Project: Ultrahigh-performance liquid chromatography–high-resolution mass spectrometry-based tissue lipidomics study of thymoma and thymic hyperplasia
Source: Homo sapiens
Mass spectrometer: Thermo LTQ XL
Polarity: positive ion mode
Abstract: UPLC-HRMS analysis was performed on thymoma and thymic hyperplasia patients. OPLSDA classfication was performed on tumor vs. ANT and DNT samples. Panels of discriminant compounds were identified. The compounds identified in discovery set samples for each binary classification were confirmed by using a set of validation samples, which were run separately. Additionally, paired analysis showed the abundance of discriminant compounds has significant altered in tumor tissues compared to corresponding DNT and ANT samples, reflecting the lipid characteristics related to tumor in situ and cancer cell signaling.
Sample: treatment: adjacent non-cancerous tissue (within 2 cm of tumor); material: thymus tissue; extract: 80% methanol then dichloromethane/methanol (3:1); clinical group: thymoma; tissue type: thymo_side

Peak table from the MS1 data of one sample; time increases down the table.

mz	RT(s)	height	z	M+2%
728.555	695	7.2e3	1	-
755.574	697	3.6e3	-	-
198.717	699	4.2e3	-	-
143.081	700	3.9e3	-	-
196.830	702	6.4e3	-	-
784.580	702	3.3e3	-	-
251.144	703	3.5e3	-	-
611.606	704	6.6e3	-	-
198.711	704	4.3e3	-	-
566.549	705	2.5e4	1	-
797.585	707	1.2e4	1	-
781.616	707	5.7e3	1	-
196.826	709	7.5e3	-	-
788.562	709	4.7e3	-	-
946.767	710	5.6e3	1	-
796.582	711	2.9e4	-	-
829.597	711	3.7e3	-	-
788.680	713	4.5e3	1	-
273.493	714	4.7e3	-	-
906.255	715	5.1e3	-	-
833.647	715	3.5e3	1	-
975.803	715	3.3e3	-	-
197.156	716	3.4e3	-	-
813.672	718	3.8e4	1	-
592.564	718	8.1e3	-	-
788.642	719	1.1e4	1	-
810.594	719	9.2e3	1	-
150.112	719	8.8e3	-	-
152.070	719	5.4e3	-	-
789.664	719	4.0e3	-	-
734.603	720	3.4e3	-	-
838.628	721	4.3e3	1	-
810.608	721	3.4e3	-	-
798.633	723	3.5e3	-	-
196.832	724	6.4e3	-	-
218.211	724	4.3e3	-	-
593.567	724	4.1e3	-	-
579.587	727	6.9e3	-	-
807.631	727	3.3e3	-	-
196.829	729	5.8e3	-	-
